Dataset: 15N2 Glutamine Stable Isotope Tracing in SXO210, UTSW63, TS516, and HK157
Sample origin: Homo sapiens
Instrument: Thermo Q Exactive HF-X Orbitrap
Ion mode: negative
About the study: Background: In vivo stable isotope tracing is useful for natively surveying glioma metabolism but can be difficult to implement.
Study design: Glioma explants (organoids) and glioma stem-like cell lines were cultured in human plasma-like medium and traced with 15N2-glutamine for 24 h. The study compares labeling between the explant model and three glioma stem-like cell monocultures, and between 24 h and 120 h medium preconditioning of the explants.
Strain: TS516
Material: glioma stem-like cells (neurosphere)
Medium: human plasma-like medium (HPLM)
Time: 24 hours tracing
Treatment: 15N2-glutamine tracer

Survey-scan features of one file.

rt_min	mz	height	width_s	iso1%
6.35	236.992	9.2e4	18	-
6.35	466.953	6.3e4	20	-
6.37	384.951	1.1e5	44	-
6.37	203.023	8.3e4	30	-
6.37	168.986	8.1e4	18	-
6.37	229.134	5.0e4	9	-
6.37	548.899	4.9e4	34	-
6.37	564.873	3.5e4	15	-
6.39	270.935	6.4e4	18	-
6.39	416.898	6.4e4	29	-
6.39	396.983	4.2e4	13	-
6.39	152.002	4.1e4	8	-
6.39	264.953	3.5e4	39	-
6.41	263.012	1.2e5	54	-
6.41	173.056	6.9e4	36	-
6.41	442.992	4.8e4	18	-
6.41	86.000	3.5e4	37	-
6.43	141.048	1.9e5	13	-
6.43	278.929	1.8e5	57	-
6.43	201.013	1.2e5	7	-
6.43	138.987	1.0e5	53	-
6.43	381.009	5.9e4	15	-
6.43	362.930	3.8e4	48	-
6.45	74.025	2.2e5	7	-
6.45	198.038	1.6e5	7	-
6.45	143.021	9.9e4	25	-
6.45	364.087	8.9e4	12	-
6.45	220.020	3.5e4	6	-
6.47	253.080	5.4e4	6	-
6.47	415.974	4.8e4	7	-
6.49	282.084	4.9e5	10	11
6.49	198.074	1.6e5	9	-
6.49	172.014	1.4e5	8	-
6.49	224.858	6.8e4	21	-
6.49	253.117	6.2e4	6	-
6.49	215.007	6.0e4	7	-
6.49	384.026	3.8e4	7	-
6.51	151.061	5.7e5	8	-
6.51	155.010	5.3e5	6	4
6.51	111.020	5.3e5	8	-
6.51	251.101	3.0e5	7	-
6.51	212.033	2.4e5	7	-
6.51	256.067	1.4e5	7	-
6.51	272.045	1.0e5	6	-
6.51	317.997	9.2e4	8	-
6.51	154.048	8.5e4	9	-
6.51	400.000	7.4e4	6	-
6.51	278.062	6.9e4	7	-
6.51	267.075	6.3e4	6	-
6.51	302.023	5.5e4	8	-
6.51	416.032	5.5e4	6	-
6.51	116.094	5.5e4	8	-
6.51	236.051	5.2e4	7	-
6.51	214.049	4.6e4	8	-
6.51	174.011	4.5e4	7	-
6.51	318.054	4.2e4	6	-
6.51	400.057	4.2e4	6	-
6.51	357.990	4.1e4	5	-
6.51	333.971	3.6e4	7	-
6.53	199.033	3.8e5	9	6
6.53	128.010	2.9e5	8	-
6.53	182.043	9.8e4	8	-
6.53	217.083	8.3e4	8	-
6.53	338.071	5.1e4	7	-
6.53	157.050	3.9e4	23	-
6.53	115.053	3.7e4	6	-
6.53	354.048	3.4e4	6	-
6.53	497.977	3.4e4	7	-
6.55	142.975	4.3e5	6	-
6.55	196.072	4.7e4	8	-
6.55	265.080	4.1e4	5	-
6.59	187.010	1.4e5	12	21
6.59	150.017	1.3e5	7	-
6.59	256.086	7.0e4	9	-
6.59	84.991	5.9e4	14	-
6.59	226.012	4.7e4	5	-
6.59	330.942	4.1e4	13	-
6.59	247.994	3.4e4	7	-
6.61	112.985	4.9e5	9	-
6.61	105.019	3.1e5	7	-
6.61	91.004	2.8e5	7	-
6.61	210.038	2.7e5	7	-
6.61	202.987	2.0e5	13	-
6.61	213.013	2.0e5	7	-
6.61	128.959	1.4e5	7	-
6.61	232.020	5.8e4	6	-
6.61	166.993	5.4e4	20	-
6.61	188.971	5.1e4	6	-
6.61	144.973	4.7e4	9	-
6.61	232.965	4.6e4	8	-
6.61	346.916	4.5e4	7	-
6.61	228.986	4.5e4	6	-
6.61	128.008	4.4e4	6	-
6.61	160.977	3.9e4	16	-
6.61	196.023	3.7e4	5	-
6.63	142.975	5.4e5	8	-
6.63	128.037	9.1e4	9	-
6.63	248.939	8.1e4	8	-
6.63	209.004	5.0e4	28	-
6.63	264.913	3.6e4	20	-
6.65	140.986	2.4e5	36	-
6.65	388.116	3.6e4	5	-
6.67	322.069	2.4e5	8	12
6.67	305.079	8.3e4	7	-
6.67	321.053	4.3e4	7	-
6.69	335.068	2.2e5	9	-
6.69	275.047	2.1e5	9	-
6.69	295.050	1.3e5	8	-
6.69	341.076	1.2e5	8	-
6.69	237.158	1.0e5	6	-
6.69	338.043	1.0e5	9	-
6.69	497.172	1.0e5	7	-
6.69	423.079	8.3e4	12	-
6.69	401.097	7.7e4	8	-
6.69	513.145	6.4e4	6	-
6.69	257.057	6.2e4	8	-
6.69	297.047	5.5e4	7	-
6.69	417.071	5.4e4	7	-
6.69	397.043	5.2e4	8	-
6.69	311.024	4.1e4	7	-
6.69	269.212	3.9e4	47	-
6.69	79.957	3.5e4	15	-
6.70	357.050	7.9e4	8	-
6.70	439.053	6.5e4	9	-
6.70	521.056	4.5e4	8	-
6.70	132.982	4.2e4	54	-
6.70	238.088	3.6e4	7	-
6.72	237.023	8.7e4	9	-
6.72	256.995	5.0e4	20	-
6.72	396.984	5.0e4	16	-
6.72	124.973	4.6e4	36	-
6.72	352.938	3.5e4	49	-
6.74	236.992	9.6e4	26	-
6.74	224.858	6.1e4	6	-
6.74	458.909	5.0e4	56	-
6.76	187.072	3.5e4	8	-
6.78	299.006	1.3e5	18	-
6.78	305.023	1.2e5	21	-
6.78	345.015	1.2e5	19	-
6.78	278.986	8.9e4	25	-
6.78	320.997	8.3e4	19	-
6.78	387.026	7.2e4	19	-
6.78	381.010	6.3e4	18	-
6.78	376.906	5.9e4	20	-
6.80	174.992	1.7e5	26	-
6.80	365.031	5.4e4	15	-
6.80	508.964	5.1e4	23	-
6.80	458.966	4.7e4	20	-
6.80	156.954	4.5e4	20	-
6.80	194.940	4.0e4	22	-
6.82	223.020	2.7e5	26	-
6.82	220.119	1.5e5	7	-
6.82	232.979	9.9e4	64	-
6.82	524.938	7.2e4	20	-
6.82	183.027	7.1e4	7	-
6.82	87.020	6.6e4	68	-
6.82	403.000	6.5e4	20	-
6.82	119.011	5.7e4	29	-
6.82	124.991	5.3e4	11	-
6.82	144.030	3.5e4	23	-
6.84	231.023	4.5e4	5	-
6.84	228.049	4.4e4	7	-
6.84	606.941	3.6e4	19	-
6.84	141.026	3.4e4	22	-
6.86	540.912	4.0e4	23	-
6.86	463.010	3.5e4	14	-
6.88	93.046	5.9e4	6	-
6.88	344.072	5.2e4	9	-
6.88	157.036	4.3e4	8	-
6.90	262.069	3.5e5	8	15
6.90	202.048	2.6e5	8	12
6.90	137.035	2.4e5	7	-
6.90	284.051	1.7e5	9	-
6.90	278.043	1.5e5	8	-
6.90	300.025	1.1e5	11	-
6.90	382.028	9.9e4	9	-
6.90	464.031	4.7e4	11	-
6.90	360.130	4.5e4	12	-
6.92	72.993	6.3e5	21	-
6.92	102.019	5.6e5	7	-
6.92	218.022	1.5e5	8	-
6.92	265.044	9.0e4	9	-
6.92	168.985	6.1e4	22	-
6.92	238.025	6.0e4	8	-
6.92	360.046	5.7e4	7	-
6.92	163.040	3.9e4	8	-
6.92	125.025	3.6e4	5	-
6.92	124.003	3.6e4	9	-
6.92	366.055	3.6e4	7	-
6.94	127.001	4.8e5	9	-
6.94	156.993	7.1e4	48	-
6.94	119.011	5.2e4	14	-
6.94	374.920	4.3e4	27	-
6.94	157.027	4.3e4	32	-
6.96	99.006	3.0e5	55	-
6.98	141.020	7.0e4	27	-
6.98	157.062	4.3e4	12	-
6.98	564.931	4.2e4	22	-
6.98	276.942	3.6e4	28	-
7.00	75.009	3.7e5	12	-
7.00	170.997	1.8e5	9	-
7.00	342.882	3.6e4	27	-
7.02	157.025	6.4e4	6	-
7.02	113.035	5.8e4	7	-
7.04	128.010	4.9e5	58	-
7.06	116.972	4.3e5	22	-
7.06	336.888	4.8e4	38	-
7.08	321.028	4.1e4	56	-
7.10	228.018	9.0e4	9	-
7.10	145.062	5.3e4	18	-
7.11	234.999	1.1e5	7	-
7.11	174.977	8.3e4	6	-
7.11	385.110	4.5e4	28	-
7.11	237.973	4.1e4	5	-
7.11	340.924	3.4e4	29	-
7.13	210.954	9.0e4	6	-
7.15	134.943	3.7e4	21	-
7.15	349.023	3.4e4	40	-
7.17	116.972	5.2e5	8	-
7.17	78.959	3.3e5	5	-
7.17	320.913	6.1e4	34	-
7.17	168.993	4.1e4	20	-
7.17	114.980	3.5e4	44	-
7.19	398.036	1.2e5	8	-
7.19	382.062	1.1e5	7	-
7.19	376.054	7.0e4	7	-
7.19	132.030	5.4e4	15	-
7.19	185.118	4.6e4	13	-
7.19	300.059	4.5e4	7	-
7.19	182.020	3.7e4	20	-
7.19	389.966	3.6e4	8	-
7.19	375.989	3.5e4	9	-
7.19	160.010	3.4e4	16	-
7.21	278.077	4.2e5	7	8
7.21	254.033	3.4e5	8	-
7.21	294.051	1.3e5	7	-
7.21	230.032	1.2e5	41	-
7.21	360.080	9.8e4	7	-
7.21	132.946	9.0e4	27	-
7.21	373.992	8.5e4	8	-
7.21	274.051	8.5e4	6	-
7.21	358.018	8.0e4	7	-
7.21	415.138	7.9e4	5	-
7.21	414.010	6.8e4	8	-
7.21	281.051	6.4e4	7	-
7.21	480.039	5.6e4	7	-
7.21	376.137	5.1e4	7	-
7.21	431.112	4.6e4	5	-
7.21	279.057	4.5e4	22	-
7.21	455.995	3.8e4	7	-
7.23	94.925	6.2e5	7	-
7.23	217.048	3.6e5	9	5
7.23	270.007	1.3e5	9	-
7.23	152.002	1.1e5	7	-
7.23	369.121	1.1e5	9	-
7.23	256.030	1.0e5	8	-
7.23	285.045	5.6e4	7	-
7.23	368.124	4.8e4	6	-
7.23	272.004	4.7e4	7	-
7.23	336.036	4.6e4	6	-
7.23	316.033	4.3e4	8	-
7.23	351.944	3.5e4	6	-
7.23	124.984	3.4e4	26	-
7.25	101.024	2.7e5	89	-
7.25	100.004	1.8e5	68	-
7.25	383.114	7.8e4	11	-
7.25	137.996	4.9e4	45	-
7.25	130.957	4.3e4	16	-
7.25	349.947	3.9e4	6	-
7.25	333.973	3.4e4	7	-
7.27	105.019	1.3e5	17	-
7.27	164.038	5.8e4	6	-
7.27	132.923	5.2e4	32	-
7.29	72.993	6.2e5	16	-
7.29	242.051	4.3e5	40	10
7.29	307.084	6.9e4	16	-
7.29	168.994	3.6e4	20	-
7.29	240.908	3.6e4	27	-
7.31	71.014	2.6e5	29	-
7.31	239.077	1.5e5	32	-
7.31	161.045	1.0e5	34	-
7.31	135.921	7.3e4	26	-
7.31	134.047	6.3e4	6	-
7.31	149.045	4.5e4	28	-
7.31	100.985	4.1e4	32	-
7.31	76.959	3.8e4	8	-
7.31	198.892	3.7e4	13	-
7.33	113.024	5.3e5	37	-
7.33	116.972	5.2e5	12	-
7.33	121.944	2.3e5	22	-
7.33	215.039	4.6e4	15	-
7.33	212.874	4.6e4	20	-
7.33	278.903	4.2e4	27	-
7.33	118.951	3.8e4	13	-
7.33	304.940	3.7e4	9	-
7.33	262.929	3.7e4	18	-
7.33	95.014	3.6e4	42	-
7.35	179.056	4.8e5	36	6
7.35	118.969	1.6e5	29	-
7.35	187.097	1.6e5	11	-
7.35	74.962	7.9e4	20	-
7.35	222.936	6.5e4	29	-
7.35	262.872	4.8e4	12	-
7.35	132.923	4.7e4	5	-
7.35	180.926	4.7e4	14	-
7.35	156.965	4.6e4	25	-
7.35	244.905	4.4e4	8	-
7.35	294.877	4.3e4	23	-
7.35	153.017	4.3e4	31	-
7.35	272.830	3.9e4	5	-
7.37	238.910	1.0e5	28	-
7.37	196.900	7.8e4	13	-
7.37	214.866	5.3e4	13	-
7.37	278.845	4.3e4	11	-
7.37	202.019	3.9e4	6	-
7.37	111.009	3.9e4	22	-
7.37	87.047	3.7e4	20	-
7.37	260.879	3.7e4	27	-
7.39	139.984	2.7e5	7	-
7.39	143.035	1.0e5	43	-
7.39	141.020	7.4e4	11	-
7.39	94.018	4.4e4	11	-
7.39	211.083	4.0e4	6	-
7.39	145.962	3.7e4	14	-
7.41	227.016	6.6e5	11	-
7.41	188.020	6.2e5	3	-
7.41	170.996	4.7e5	3	-
7.41	252.038	1.7e5	16	-
7.41	254.035	1.2e5	9	-
7.41	188.009	1.1e5	6	-
7.41	132.923	6.5e4	13	-
7.41	110.025	4.4e4	65	-
7.41	181.036	3.9e4	11	-
7.43	72.993	5.9e5	21	-
7.43	96.970	4.5e5	18	-
7.43	310.114	1.2e5	8	-
7.43	323.079	9.7e4	8	-
7.43	115.015	9.0e4	57	-
7.43	208.010	5.5e4	5	-
7.43	273.982	5.4e4	5	-
7.43	192.036	5.1e4	9	-
7.43	212.054	4.6e4	6	-
7.43	155.037	4.6e4	47	-
7.45	234.047	1.2e5	13	-
7.45	169.030	1.0e5	26	-
7.45	257.036	1.0e5	12	-
7.45	210.002	9.5e4	14	-
7.45	172.992	8.1e4	7	-
7.45	157.013	6.2e4	12	-
7.45	438.984	5.6e4	15	-
7.45	343.051	4.8e4	10	-
7.45	114.027	4.4e4	6	-
7.45	139.015	3.8e4	13	-
7.45	183.004	3.4e4	22	-
7.47	131.046	2.2e5	7	-
7.47	198.954	9.9e4	15	-
7.47	250.021	9.3e4	11	-
7.47	225.976	8.3e4	14	-
7.47	494.123	8.1e4	7	-
7.47	96.960	6.6e4	6	-
7.48	316.116	6.0e5	9	12
7.48	152.044	5.4e5	11	-
7.48	203.994	4.7e5	10	-
7.48	215.039	3.9e5	8	-
7.48	166.039	1.8e5	8	-
7.48	282.033	1.8e5	10	-
7.48	292.072	1.8e5	8	-
7.48	510.097	1.1e5	7	-
7.48	294.069	8.1e4	9	-
7.48	399.031	7.2e4	9	-
7.48	96.009	5.9e4	11	-
7.48	178.072	5.9e4	9	-
7.48	379.028	5.7e4	7	-
7.48	441.984	5.3e4	7	-
7.48	256.095	5.2e4	7	-
7.48	302.928	5.0e4	9	-
7.48	197.022	4.9e4	8	-
7.48	125.025	4.6e4	16	-
7.48	265.019	4.1e4	9	-
7.48	380.905	4.1e4	9	-
7.50	299.087	7.1e5	7	11
7.50	361.007	6.5e5	10	10
7.50	112.051	6.1e5	8	-
7.50	366.109	4.6e5	14	9
7.50	341.072	3.2e5	8	-
7.50	387.165	2.5e5	7	-
7.50	310.125	2.3e5	8	-
7.50	436.165	2.3e5	7	-
7.50	360.011	2.3e5	10	-
7.50	357.046	2.2e5	8	-
7.50	145.999	2.0e5	10	-
7.50	452.139	1.8e5	6	-
7.50	343.069	1.1e5	6	-
7.50	241.091	1.1e5	7	-
7.50	359.043	1.1e5	8	-
7.50	245.979	1.1e5	10	-
7.50	170.010	1.0e5	9	-
7.50	141.020	8.9e4	14	-
7.50	96.020	7.9e4	10	-
7.50	261.131	7.8e4	5	-
